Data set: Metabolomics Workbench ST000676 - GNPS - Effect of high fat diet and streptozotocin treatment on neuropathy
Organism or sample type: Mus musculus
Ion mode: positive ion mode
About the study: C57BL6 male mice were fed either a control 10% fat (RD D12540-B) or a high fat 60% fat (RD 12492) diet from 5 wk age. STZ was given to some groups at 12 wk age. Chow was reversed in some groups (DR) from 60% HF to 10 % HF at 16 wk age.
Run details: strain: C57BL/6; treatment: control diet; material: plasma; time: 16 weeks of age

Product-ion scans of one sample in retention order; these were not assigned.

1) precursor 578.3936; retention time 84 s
	578.396/14
	520.342/100
	502.332/8
	184.073/11
	104.107/2

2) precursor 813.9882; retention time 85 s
	813.987/47
	567.332/4
	566.323/52
	544.344/12
	543.326/8
	542.322/100
	520.333/5
	507.251/13
	483.249/20
	104.106/3

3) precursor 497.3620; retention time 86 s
	479.333/11
	185.076/34
	184.073/100
	124.999/4
	86.097/2

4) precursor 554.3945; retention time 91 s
	554.395/14
	496.341/100
	478.331/9
	184.073/19
	104.107/3

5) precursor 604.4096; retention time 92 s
	604.409/18
	546.358/100
	528.350/5
	184.073/12

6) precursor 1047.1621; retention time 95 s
	1047.150/100
	1038.185/4
	1030.640/5
	1029.650/6
	1014.665/8
	1013.656/38
	585.336/6
	585.312/7
	584.316/20
	568.336/5
	546.375/8
	544.326/4
	535.302/21
	534.298/56
	522.361/4
	520.339/5
	519.321/11
	518.352/6
	518.319/31
	502.359/5
	496.349/6
	104.109/4

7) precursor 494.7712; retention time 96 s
	478.349/35
	478.203/27
	477.209/27
	476.310/53
	473.279/35
	436.181/8
	435.175/25
	184.070/100
	104.111/12
	104.105/12

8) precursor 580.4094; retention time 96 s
	522.359/100
	504.345/3
	184.073/37

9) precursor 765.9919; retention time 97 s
	765.991/26
	519.325/10
	518.326/100
	459.251/21
	104.106/2

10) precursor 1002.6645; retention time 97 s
	1002.667/90
	992.677/20
	991.681/100
	518.322/14
	497.349/3
	496.342/22

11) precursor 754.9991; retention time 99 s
	754.996/19
	519.326/6
	518.324/100
	497.348/6
	496.341/72
	478.330/5
	459.251/15
	184.072/5
	104.106/3

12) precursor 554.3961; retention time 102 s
	554.396/14
	496.342/100
	478.332/8
	184.073/12
	104.107/3

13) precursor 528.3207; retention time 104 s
	528.321/100
	526.649/1
	510.301/6
	504.342/2
	498.787/2
	478.332/2
	478.255/1
	469.294/13
	467.262/1
	457.201/1
	445.203/1
	431.193/1
	425.267/1
	387.292/11
	356.296/1
	339.295/2
	321.210/1
	313.268/1
	240.099/1
	184.071/1
	104.107/5

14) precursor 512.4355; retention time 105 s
	495.391/33
	327.202/100
	283.176/5
	239.150/3
	221.138/4
	186.077/4
	185.078/5
	184.073/8
	177.112/11
	133.086/22
	89.060/11

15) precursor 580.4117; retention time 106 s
	580.410/14
	522.357/100
	504.347/9
	184.073/13
	104.107/3

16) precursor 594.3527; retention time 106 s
	566.348/4
	564.317/4
	544.349/7
	535.283/57
	534.286/8
	522.374/7
	522.351/9
	496.345/4
	478.281/6
	478.260/5
	475.215/3
	419.188/6
	236.980/4
	184.073/100
	162.946/3
	146.980/6
	104.107/10

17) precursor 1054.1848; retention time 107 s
	1054.186/45
	1051.352/3
	1043.710/100
	1042.717/4
	1041.703/6
	1040.687/6
	1039.698/3
	1039.646/3
	546.341/2
	545.347/4
	544.342/22
	536.359/3
	533.349/5
	532.343/6
	523.356/3
	522.358/49
	518.333/3
	504.347/3
	486.278/4
	485.277/3
	473.257/3
	104.108/2

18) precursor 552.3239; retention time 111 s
	552.323/100
	544.340/46
	535.291/4
	522.807/3
	509.273/5
	509.255/3
	501.248/9
	501.226/1
	494.332/2
	494.238/1
	492.231/4
	491.253/3
	486.283/2
	485.265/14
	411.307/2
	339.287/5
	279.153/2
	184.066/3
	149.013/1
	119.091/2
	104.104/5
	88.112/9

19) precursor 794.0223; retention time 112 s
	794.017/17
	545.348/7
	544.340/100
	523.366/4
	522.356/58
	504.347/3
	485.268/12
	184.072/4
	104.106/3

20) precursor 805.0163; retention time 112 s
	805.016/27
	545.343/7
	544.340/100
	485.266/18

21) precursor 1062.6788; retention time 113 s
	1062.684/100
	1059.292/2
	1054.712/2
	1053.734/1
	1044.748/1
	1043.739/2
	1043.702/2
	1031.714/1
	802.021/1
	572.370/5
	571.371/1
	570.351/2
	561.306/2
	546.363/2
	545.333/3
	544.372/3
	544.343/13
	532.341/2
	523.356/2
	522.358/16
	485.246/1
	104.110/1

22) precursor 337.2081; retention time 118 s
	337.213/66
	320.291/11
	319.315/2
	319.195/17
	279.091/5
	170.979/2
	152.098/4
	151.096/7
	59.062/100

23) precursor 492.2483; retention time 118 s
	475.206/2
	436.174/100
	435.174/25
	433.274/12
	433.157/3
	380.109/6
	379.114/3
	362.096/2
	230.006/10
	229.002/34
	184.045/3
	183.041/12
	165.032/6
	163.016/3
	147.019/3
	124.999/2
	117.009/4
	86.097/3

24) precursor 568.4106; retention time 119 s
	568.412/16
	510.359/100
	492.347/7
	184.074/11
	104.107/2

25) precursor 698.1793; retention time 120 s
	698.186/67
	656.172/13
	638.163/100
	594.173/14
	580.364/16
	579.148/2
	533.227/2
	532.332/3
	521.140/10
	498.151/2
	184.073/10

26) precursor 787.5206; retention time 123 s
	787.512/57
	769.461/2
	624.180/3
	617.182/2
	616.169/2
	548.306/2
	534.346/3
	533.345/49
	532.337/100
	512.365/2
	510.355/7
	509.249/3
	492.241/3
	491.228/3
	474.277/2
	474.260/5
	473.262/19
	436.168/4
	435.167/4
	184.077/3
	104.105/3

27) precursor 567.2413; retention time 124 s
	567.245/100
	550.334/1
	549.330/1
	526.290/1
	526.247/20
	525.246/5
	509.380/7
	508.365/1
	508.262/3
	508.246/1
	507.336/1
	507.303/3
	507.284/2
	507.239/1
	489.221/1
	447.282/7
	447.253/1
	403.294/2
	385.303/2
	59.062/11

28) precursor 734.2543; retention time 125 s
	734.260/9
	674.232/21
	638.158/2
	632.168/2
	630.305/4
	616.179/100
	184.072/2

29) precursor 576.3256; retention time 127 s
	576.328/100
	574.502/1
	531.277/28
	433.157/1
	411.183/2
	397.202/4
	307.120/1
	263.129/4
	243.104/1
	235.150/1
	133.063/2
	119.085/9
	88.113/20

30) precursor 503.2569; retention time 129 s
	503.259/100
	501.672/3
	459.173/3
	447.193/51
	369.187/3
	369.168/4
	313.121/37
	301.150/3
	283.102/6
	257.056/3
	227.055/3
	227.041/3
	171.116/6
	133.064/3
	83.052/3

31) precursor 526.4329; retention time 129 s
	509.408/22
	509.188/100
	508.369/6
	453.123/28
	397.061/6
	327.203/43
	279.115/2
	223.050/8
	186.078/15
	185.076/22
	184.073/50
	177.110/5
	133.085/10
	89.060/7

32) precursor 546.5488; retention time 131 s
	544.618/2
	487.280/100
	341.305/35
	146.981/22

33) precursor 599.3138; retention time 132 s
	599.310/100
	531.276/58
	470.246/1
	470.223/2
	411.180/2
	397.195/5
	263.128/3
	261.114/2
	219.177/4
	133.064/3
	119.084/11
	111.091/3
	69.046/7

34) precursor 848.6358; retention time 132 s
	848.632/100
	831.600/1
	830.475/1
	807.658/2
	791.176/1
	728.432/1
	635.406/1
	635.377/5
	570.235/26
	569.285/1
	569.230/13
	554.242/1
	551.438/1
	546.349/2
	531.270/1
	489.223/1
	485.291/1
	360.370/1
	318.249/1
	184.073/1
	133.085/1
	89.058/1

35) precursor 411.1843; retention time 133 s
	393.347/8
	370.199/20
	351.229/98
	351.186/10
	328.182/7
	325.224/5
	310.166/53
	296.193/3
	296.185/5
	261.107/7
	243.093/6
	177.113/4
	133.064/100
	119.088/4
	107.085/2
	105.073/5
	89.062/4

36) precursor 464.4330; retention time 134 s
	464.432/59
	462.826/3
	447.360/2
	447.337/2
	447.318/4
	447.143/3
	447.132/4
	446.329/9
	446.303/23
	446.209/6
	431.099/7
	390.294/7
	345.213/8
	343.018/6
	310.313/24
	303.180/2
	292.297/43
	223.063/3
	173.019/2
	171.137/100
	88.112/32
	57.071/4

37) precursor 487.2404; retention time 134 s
	487.238/100
	485.699/1
	431.178/1
	427.216/1
	341.311/2
	281.071/14
	235.107/20
	217.097/10
	197.013/1
	151.050/3
	146.981/1

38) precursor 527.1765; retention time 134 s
	527.171/100
	510.414/2
	510.188/52
	509.383/4
	509.364/1
	509.185/2
	471.096/1
	457.167/3
	457.147/8
	454.133/4
	454.118/2
	398.067/2
	328.202/4
	327.196/3
	301.207/4
	187.078/6
	186.077/20
	185.074/18
	184.072/29
	177.115/1
	124.999/1
	86.096/1

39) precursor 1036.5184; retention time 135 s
	1036.521/88
	974.476/2
	548.379/2
	548.303/68
	547.363/6
	547.265/5
	546.360/6
	533.280/3
	531.275/100
	411.172/4
	397.203/5
	397.187/2
	119.085/3

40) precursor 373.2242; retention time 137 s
	356.289/77
	355.215/9
	338.280/100
	295.196/49
	282.250/5
	264.241/89
	263.237/21
	246.231/46
	245.228/13
	176.149/4
	175.146/5
	164.152/4
	162.136/4
	161.131/5
	150.136/5
	148.119/6
	123.115/5
	110.105/5
	107.088/4
	95.085/8
	81.068/6
	67.053/4

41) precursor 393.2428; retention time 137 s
	393.243/100
	358.319/1
	352.206/3
	352.191/4
	319.191/1
	311.258/2
	311.176/14
	310.206/3
	310.172/5
	280.161/2
	279.164/1
	222.099/1
	205.085/2
	167.033/1
	151.021/1
	150.025/4
	149.024/6
	59.063/1
	57.071/1

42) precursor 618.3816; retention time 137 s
	618.378/100
	604.314/1
	603.152/1
	601.361/1
	559.178/7
	558.472/1
	558.438/4
	558.379/1
	558.160/1
	557.430/1
	557.176/1
	547.347/1
	546.341/1
	531.282/2
	500.172/1
	455.329/2
	361.222/1
	88.112/15

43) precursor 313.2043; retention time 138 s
	313.209/11
	295.193/100
	205.085/14
	149.022/42
	91.054/33

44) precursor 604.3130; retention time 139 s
	604.318/100
	563.446/3
	546.359/89
	487.284/39
	441.333/4
	441.314/3
	185.079/2
	184.073/2
	104.106/4

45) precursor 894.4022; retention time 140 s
	894.404/100
	876.531/2
	656.175/8
	638.159/62
	616.179/19
	594.166/6
	562.329/4
	547.355/2
	546.354/7
	521.137/2

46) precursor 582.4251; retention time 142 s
	582.427/13
	524.373/100
	506.364/9
	184.073/12
	104.107/3

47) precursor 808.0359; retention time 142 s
	808.040/29
	547.362/6
	546.357/100
	487.282/17

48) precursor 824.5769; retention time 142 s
	824.579/100
	568.340/6
	546.353/71
	487.284/10
	465.235/12

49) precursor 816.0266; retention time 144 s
	816.023/33
	563.334/6
	562.330/100
	547.359/2
	546.357/35
	503.255/10
	487.285/10
	104.106/4

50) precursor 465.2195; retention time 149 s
	448.120/13
	430.386/3
	405.222/8
	403.222/3
	361.206/6
	331.146/91
	313.148/3
	301.154/2
	299.120/9
	281.106/7
	237.164/29
	235.148/100
	225.067/4
	223.146/18
	220.125/31
	181.098/3
	167.071/4
	131.089/3
	131.080/2
	129.069/3
	119.084/6

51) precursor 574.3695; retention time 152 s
	515.305/44
	514.303/9
	369.325/2
	296.186/4
	279.159/100
	205.085/31
	149.022/39
	104.107/3

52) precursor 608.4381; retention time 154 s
	550.390/100
	532.378/4
	526.316/2
	313.143/2
	184.073/13
	104.107/2

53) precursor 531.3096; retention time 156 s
	529.582/2
	411.182/21
	397.202/29
	307.117/13
	279.122/2
	263.128/20
	261.113/2
	243.101/4
	237.164/3
	235.148/8
	135.079/2
	133.064/21
	119.085/100

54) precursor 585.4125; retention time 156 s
	568.371/4
	512.296/3
	221.180/39
	220.177/100
	219.174/76

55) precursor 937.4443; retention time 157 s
	937.447/96
	659.290/100
	654.335/2
	637.307/4
	583.391/3
	301.140/40

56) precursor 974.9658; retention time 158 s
	974.967/87
	966.958/2
	966.453/5
	660.298/10
	659.289/70
	655.335/4
	654.333/27
	640.311/2
	639.316/5
	638.310/16
	637.308/100
	581.246/11

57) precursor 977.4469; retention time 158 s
	977.443/100
	660.287/12
	659.288/94
	637.302/2

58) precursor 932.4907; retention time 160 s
	932.493/12
	654.337/51
	637.309/100
	581.245/10
	279.159/2

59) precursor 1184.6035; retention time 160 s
	1184.612/47
	654.338/2
	637.309/6
	548.305/17
	531.277/100
	411.183/3
	397.201/6
	119.085/2

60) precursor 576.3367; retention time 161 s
	576.334/99
	558.453/3
	531.275/100
	517.274/3
	411.179/4
	397.202/10
	307.113/3
	263.129/7
	235.151/2
	184.073/8
	133.064/5
	119.084/23
	104.111/2
